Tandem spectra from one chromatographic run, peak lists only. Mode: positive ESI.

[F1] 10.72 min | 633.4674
156.077 10
280.161 8
308.234 9
353.275 8
392.669 9
465.325 13
630.369 8
630.520 8
631.429 12
633.466 100

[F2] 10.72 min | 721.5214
184.071 15
209.104 7
333.159 10
687.488 8
692.888 8
717.461 9
718.577 8
719.464 18
719.568 13
721.523 100

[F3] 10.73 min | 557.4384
109.100 9
399.312 12
400.321 8
519.454 9
554.416 9
554.555 9
554.874 8
555.423 8
555.548 11
557.436 100

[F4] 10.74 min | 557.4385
185.088 3
226.253 6
270.275 7
284.297 5
554.405 6
554.545 5
555.357 14
555.418 10
555.543 10
557.438 100

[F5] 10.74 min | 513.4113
165.129 5
302.192 5
453.794 4
490.417 5
510.329 7
511.354 7
511.832 4
513.412 100

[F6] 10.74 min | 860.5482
161.099 10
360.178 9
378.191 12
748.439 10
798.500 10
799.521 14
800.526 18
801.546 13
858.535 33
860.545 100

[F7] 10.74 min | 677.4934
221.078 7
237.078 9
239.090 14
240.095 6
279.084 7
289.146 6
367.240 8
674.460 17
675.457 11
677.494 100

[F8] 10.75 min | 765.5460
184.072 30
185.075 10
265.106 12
283.109 17
321.178 13
752.565 11
763.465 15
763.578 9
763.630 12
765.545 100

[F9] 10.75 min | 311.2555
183.008 8
237.111 20
243.115 8
255.124 9
293.185 9
309.131 23
309.299 6
311.254 100

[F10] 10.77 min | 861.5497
415.175 100
471.236 79
527.300 79
528.303 29
693.359 49
731.413 21
732.427 20
749.422 46
750.427 30
861.556 27

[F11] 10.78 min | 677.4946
184.070 3
193.084 3
239.092 4
249.143 3
294.136 5
335.218 5
421.258 4
674.457 12
675.460 17
677.496 100

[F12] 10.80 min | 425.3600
186.132 2
217.119 2
275.344 3
407.356 1
423.205 1
423.296 2
423.343 1
425.359 100

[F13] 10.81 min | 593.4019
149.062 11
167.070 16
195.062 10
213.073 20
533.379 11
589.439 9
590.445 40
591.387 62
591.450 23
593.401 100

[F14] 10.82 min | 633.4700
155.067 2
163.152 2
171.060 3
200.106 3
403.326 2
435.231 2
507.331 3
618.256 2
631.435 3
633.470 100

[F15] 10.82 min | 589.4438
167.068 4
186.086 3
193.049 4
195.061 3
211.061 5
213.076 8
419.243 5
479.264 4
533.370 4
589.443 100

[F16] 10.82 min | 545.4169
109.102 5
219.167 5
367.832 5
419.272 8
447.308 5
467.361 6
501.850 5
503.674 5
542.521 4
545.417 100

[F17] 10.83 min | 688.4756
205.086 46
223.095 18
233.079 27
251.091 100
252.093 16
269.101 37
519.290 28
631.418 26
686.459 21
688.475 69

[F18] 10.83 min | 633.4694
107.969 1
142.065 1
171.060 3
230.113 2
287.143 2
508.329 2
514.877 2
630.453 2
631.462 2
633.468 100

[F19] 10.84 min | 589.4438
165.057 3
211.060 4
212.062 3
294.133 3
419.241 5
463.300 5
479.261 3
560.515 3
574.516 4
589.441 100

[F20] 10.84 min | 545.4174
142.057 3
177.116 3
293.136 6
419.278 5
467.368 3
468.375 2
543.372 3
543.424 3
543.546 3
545.416 100

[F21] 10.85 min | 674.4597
165.094 13
208.128 20
209.117 12
293.175 13
294.132 31
562.340 12
671.479 31
672.460 17
672.542 33
674.461 100

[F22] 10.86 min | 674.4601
287.143 15
293.173 19
294.131 19
421.257 16
529.370 22
530.375 14
671.470 21
671.486 20
672.540 34
674.459 100

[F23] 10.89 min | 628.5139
121.063 29
136.110 18
173.176 18
359.207 22
431.254 22
485.346 48
486.346 20
550.538 19
625.341 18
628.506 100

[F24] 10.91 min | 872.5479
342.176 12
344.190 13
346.223 11
372.183 27
390.195 18
391.191 14
640.378 11
813.527 19
869.592 12
872.549 100

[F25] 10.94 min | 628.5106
121.083 71
178.093 66
215.157 67
311.297 54
317.180 68
362.690 67
438.290 64
485.346 88
486.368 100
626.536 63

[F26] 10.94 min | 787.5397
184.073 91
300.158 56
318.167 72
346.167 100
364.171 61
666.468 41
726.486 51
727.500 97
727.514 48
728.536 47

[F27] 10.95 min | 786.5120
184.074 10
300.159 10
318.172 16
346.162 22
347.173 9
364.178 9
614.360 15
726.491 13
727.508 10
786.510 100

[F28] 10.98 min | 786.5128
254.156 6
282.148 5
300.163 11
318.171 13
346.165 26
364.175 6
614.365 5
726.491 15
727.497 7
786.512 100

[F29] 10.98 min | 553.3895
117.859 4
141.085 4
325.241 3
333.302 4
487.813 4
535.433 8
550.633 6
551.355 5
551.498 5
553.388 100

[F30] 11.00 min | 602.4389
161.059 11
179.070 11
207.065 18
225.076 50
433.254 13
490.315 19
493.275 14
545.378 10
600.424 27
602.439 100

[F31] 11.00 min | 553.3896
155.110 5
284.292 10
535.434 5
536.450 7
550.403 10
550.625 7
551.315 5
551.378 9
551.633 10
553.390 100

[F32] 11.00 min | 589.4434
211.061 4
310.306 5
337.160 4
391.201 4
463.298 4
586.451 4
587.419 4
587.508 7
587.540 4
589.444 100

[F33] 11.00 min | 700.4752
228.140 9
274.143 14
292.154 13
302.137 10
303.140 7
320.151 16
528.330 10
529.334 8
640.452 18
700.477 100

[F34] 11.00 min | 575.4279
216.098 14
264.124 18
280.115 11
282.135 7
291.188 13
336.174 9
338.192 14
572.389 10
573.418 17
575.428 100

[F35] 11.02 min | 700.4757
256.133 11
274.144 15
302.138 9
320.149 28
416.203 7
528.326 26
529.332 6
588.348 11
640.457 18
700.475 100

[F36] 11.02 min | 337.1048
224.126 6
293.167 7
296.289 6
303.309 4
322.325 4
334.320 5
335.220 8
335.302 6
337.104 100

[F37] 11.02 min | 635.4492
237.817 7
279.046 7
393.192 8
409.182 9
521.308 10
523.323 20
524.331 8
633.136 11
633.461 100
635.451 100

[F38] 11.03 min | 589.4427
147.113 7
310.312 7
462.267 7
575.462 13
575.531 12
586.406 6
586.465 8
587.276 6
587.400 8
589.441 100

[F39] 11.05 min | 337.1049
270.875 9
293.168 7
303.301 6
318.882 7
335.188 8
335.313 8
337.104 100

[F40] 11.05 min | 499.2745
109.064 16
137.068 6
153.052 10
181.049 41
199.060 12
200.055 7
255.120 23
496.349 9
497.379 17
499.273 100

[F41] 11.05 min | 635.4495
394.203 11
409.182 30
410.181 13
463.915 9
521.304 15
522.319 14
609.844 9
632.449 11
633.440 60
635.449 100

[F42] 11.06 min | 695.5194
246.150 35
256.132 65
274.144 36
302.137 37
320.149 100
506.349 30
528.327 58
588.347 32
640.452 67
691.516 31

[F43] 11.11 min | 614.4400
316.119 2
372.182 3
390.188 15
391.192 3
428.240 3
446.247 2
502.314 40
503.314 10
558.376 2
614.438 100

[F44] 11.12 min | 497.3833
109.064 20
137.055 8
153.055 20
181.048 100
182.053 11
199.061 40
255.123 38
256.125 10
311.191 10
495.337 17

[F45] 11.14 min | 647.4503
311.081 4
405.189 3
423.198 14
424.197 2
517.316 3
535.324 24
536.328 8
645.374 2
645.480 3
647.450 100

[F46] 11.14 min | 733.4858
279.085 14
297.095 6
449.216 11
561.337 19
562.343 13
621.359 18
622.357 7
673.467 20
730.518 8
733.485 100

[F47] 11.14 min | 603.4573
235.214 8
291.193 10
333.178 10
347.220 10
433.270 7
455.320 7
600.417 6
600.513 8
601.444 46
603.460 100

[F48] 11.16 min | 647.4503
405.187 4
406.189 2
423.201 6
517.317 2
535.324 18
536.326 10
537.332 2
538.328 2
645.474 3
647.450 100

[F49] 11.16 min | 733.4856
184.071 7
279.092 8
449.210 8
561.334 14
621.367 14
673.468 16
674.476 13
729.497 9
730.533 9
733.485 100

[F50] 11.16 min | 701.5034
320.153 9
431.243 9
459.319 16
460.314 8
488.305 8
528.330 8
589.381 17
640.452 13
641.445 9
701.500 100

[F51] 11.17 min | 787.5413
184.072 34
379.221 11
414.293 9
593.411 9
610.040 9
645.940 9
706.541 8
727.517 30
728.523 14
787.540 100

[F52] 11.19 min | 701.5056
256.139 9
262.260 10
459.316 15
460.309 8
487.318 8
505.329 7
551.289 10
589.384 12
640.459 7
701.502 100

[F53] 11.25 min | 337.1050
107.087 16
151.150 8
168.003 8
168.141 9
169.208 8
240.209 8
284.730 7
335.209 14
335.331 61
337.106 100

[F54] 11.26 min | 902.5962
331.118 18
349.130 46
388.168 13
406.187 13
842.583 23
843.562 14
845.530 17
899.593 84
900.597 58
902.595 100

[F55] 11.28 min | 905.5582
303.119 15
331.120 16
349.129 42
733.421 11
842.578 16
843.575 15
845.548 23
902.592 100
903.599 59
905.560 87

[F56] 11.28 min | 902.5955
331.118 16
349.129 22
350.129 13
368.140 11
405.191 12
406.192 19
842.573 13
899.599 15
900.594 31
902.598 100

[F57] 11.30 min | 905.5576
303.122 14
331.114 18
349.125 50
388.179 13
785.517 14
842.580 19
843.558 13
902.596 100
903.595 46
905.560 82

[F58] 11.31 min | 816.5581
184.073 24
231.095 23
259.103 30
305.104 71
323.111 33
759.500 32
761.506 31
813.555 58
814.552 66
816.556 100

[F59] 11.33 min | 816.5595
259.099 25
277.105 19
305.098 49
323.113 44
362.154 16
759.505 25
760.506 20
813.561 40
814.554 42
816.556 100

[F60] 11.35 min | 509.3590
188.137 7
240.184 7
285.111 7
286.275 7
324.205 7
468.800 7
469.329 28
470.342 11
507.320 9
509.360 100

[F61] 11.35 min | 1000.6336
352.190 11
370.205 11
426.188 11
444.204 11
768.448 11
940.612 18
941.639 11
997.687 13
998.699 14
1000.630 100

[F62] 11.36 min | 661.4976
334.199 23
362.207 22
436.268 28
440.224 19
496.288 27
508.368 27
550.365 20
552.354 22
659.471 27
661.495 100

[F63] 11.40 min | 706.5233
324.140 16
352.139 19
370.145 13
482.274 14
483.270 17
594.401 21
595.395 12
702.500 20
703.514 11
706.524 100

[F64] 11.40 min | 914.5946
280.164 9
308.158 11
326.174 9
344.187 13
354.165 11
400.173 13
418.185 20
419.192 11
854.563 17
914.597 100

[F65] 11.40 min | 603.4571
285.253 7
313.270 5
319.224 6
391.283 7
425.256 7
574.532 10
589.528 4
601.469 15
601.562 7
603.459 100

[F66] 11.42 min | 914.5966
360.182 6
400.171 7
418.189 12
419.200 7
661.391 6
794.560 7
854.572 18
856.590 10
911.654 7
914.596 100

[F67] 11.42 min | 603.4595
232.130 5
285.239 3
319.216 3
490.329 5
600.426 6
600.496 3
601.332 4
601.451 9
603.458 100

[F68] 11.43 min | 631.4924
167.065 31
195.064 24
371.204 26
409.182 25
521.310 92
522.311 21
523.320 62
628.474 21
629.477 70
631.488 100

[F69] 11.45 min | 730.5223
207.101 32
233.081 37
279.086 100
297.097 45
561.340 35
621.358 26
673.466 56
674.467 48
728.507 28
730.520 81

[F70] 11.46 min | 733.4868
233.079 10
235.095 8
261.076 10
279.086 37
297.097 12
561.340 14
673.466 21
674.469 11
730.525 9
733.487 100

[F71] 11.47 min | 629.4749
180.031 6
311.259 10
320.316 7
409.182 20
521.307 36
522.317 7
626.464 7
627.427 7
627.460 12
629.476 100

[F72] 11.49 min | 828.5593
328.154 7
334.167 26
346.162 9
374.158 9
716.430 8
717.452 7
768.542 13
769.537 11
770.556 15
828.560 100

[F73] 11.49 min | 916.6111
342.172 7
360.184 9
378.191 12
418.183 9
744.464 10
855.591 11
856.591 18
913.636 8
914.595 53
916.613 100

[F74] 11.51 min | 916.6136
321.131 10
342.159 7
360.181 8
378.193 9
796.573 8
854.573 7
856.588 11
857.587 13
914.600 42
916.612 100

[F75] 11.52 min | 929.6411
217.106 12
252.137 10
451.239 10
479.342 9
553.394 9
847.630 11
869.622 17
925.655 9
927.649 12
929.642 100

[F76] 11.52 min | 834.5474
122.096 22
277.107 62
295.119 74
334.164 22
658.432 22
771.553 20
830.573 100
831.579 93
832.581 41
834.542 80

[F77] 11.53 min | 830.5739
277.106 11
295.118 22
334.164 14
374.160 14
656.411 9
768.541 10
770.548 19
771.563 9
828.559 78
830.573 100

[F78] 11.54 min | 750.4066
306.205 6
693.352 8
695.350 7
709.379 100
710.385 67
711.379 66
712.379 30
713.386 16
747.512 14
748.524 7

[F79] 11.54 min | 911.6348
314.173 25
360.182 34
369.216 26
378.190 44
388.241 27
415.227 35
856.588 59
908.577 30
909.655 27
911.634 100

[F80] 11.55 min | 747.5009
234.149 6
251.088 7
308.147 9
572.392 7
693.353 7
709.378 100
710.377 38
711.378 21
744.532 25
747.501 22

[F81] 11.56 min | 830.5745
277.109 8
288.159 9
295.117 20
334.164 21
656.413 7
658.430 7
768.537 7
770.551 15
828.559 57
830.576 100

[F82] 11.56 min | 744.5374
251.094 12
262.146 12
520.286 13
630.402 12
631.389 13
632.416 25
633.411 14
709.388 18
742.533 61
744.539 100

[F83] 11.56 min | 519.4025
237.143 8
270.315 4
375.319 6
477.356 7
517.375 22
517.444 5
519.402 100

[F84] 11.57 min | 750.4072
277.100 4
647.450 6
693.345 4
695.347 6
709.380 100
710.382 31
711.378 38
712.385 16
713.385 6
747.510 9

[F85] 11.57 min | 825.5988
242.151 47
334.163 88
374.163 43
656.417 43
658.434 46
768.537 58
769.533 35
770.552 53
771.548 37
825.590 100

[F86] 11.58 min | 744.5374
205.086 7
251.090 23
290.140 10
308.148 8
630.395 17
632.408 11
636.418 7
709.379 10
742.524 68
744.538 100

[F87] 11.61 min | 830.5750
277.110 9
288.161 13
295.116 7
306.170 8
334.166 11
658.427 8
770.553 13
771.552 8
828.557 19
830.575 100

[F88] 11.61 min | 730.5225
276.123 14
277.126 13
294.131 41
391.285 34
477.319 44
727.417 15
727.504 23
728.003 25
728.511 20
730.523 100

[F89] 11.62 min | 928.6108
173.118 6
390.188 5
434.216 3
868.583 7
869.621 9
870.623 4
924.033 4
924.674 4
925.647 5
928.610 100

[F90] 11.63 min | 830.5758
270.144 7
277.108 17
288.160 11
295.115 10
334.164 9
658.426 10
770.553 14
771.554 8
828.562 21
830.576 100

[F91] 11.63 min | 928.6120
326.179 8
344.186 13
354.174 8
372.183 13
390.193 14
391.192 9
757.467 9
868.593 14
869.598 13
928.612 100

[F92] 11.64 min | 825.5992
270.149 37
288.158 37
306.168 36
334.165 100
389.206 28
598.405 26
718.454 34
768.527 25
770.556 48
825.601 78

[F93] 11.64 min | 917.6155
332.181 45
339.138 27
747.497 51
748.515 66
789.997 45
855.600 37
913.629 47
914.596 52
914.707 28
915.624 100

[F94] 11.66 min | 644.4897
195.067 29
211.061 27
213.075 58
311.073 31
343.214 24
391.282 27
423.197 30
535.322 100
589.439 20
644.487 38

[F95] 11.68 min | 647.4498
211.060 12
213.078 9
423.199 14
475.303 7
535.324 29
536.326 8
587.423 10
589.447 8
645.491 7
647.450 100

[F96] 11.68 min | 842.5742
282.148 10
291.120 10
300.157 14
318.186 13
346.164 25
364.182 17
722.535 10
782.561 12
840.620 12
842.573 100

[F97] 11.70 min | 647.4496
193.050 4
211.061 12
363.176 6
424.210 4
475.303 16
535.321 10
536.328 6
587.428 4
588.429 4
647.449 100

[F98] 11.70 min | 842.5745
254.154 5
282.150 8
300.159 10
318.170 8
346.166 17
347.168 5
364.175 12
782.550 18
783.559 7
842.577 100

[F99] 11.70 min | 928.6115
298.186 8
344.180 9
372.181 19
390.192 19
391.189 8
408.201 8
809.574 7
868.584 11
869.605 17
928.611 100

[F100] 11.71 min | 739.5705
306.134 29
308.149 74
570.378 30
572.386 42
575.423 52
630.398 41
632.412 48
684.520 100
736.512 31
739.560 73

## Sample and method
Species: Tunicata
Acquired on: Bruker Maxis qTOF
Preparation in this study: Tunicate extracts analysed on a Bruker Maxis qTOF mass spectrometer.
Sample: material: tunicate extract; setting: South Africa marine collection; method: Bruker Maxis qTOF
Project: South African Tunicate Collection
Tags: Tunicates
MassIVE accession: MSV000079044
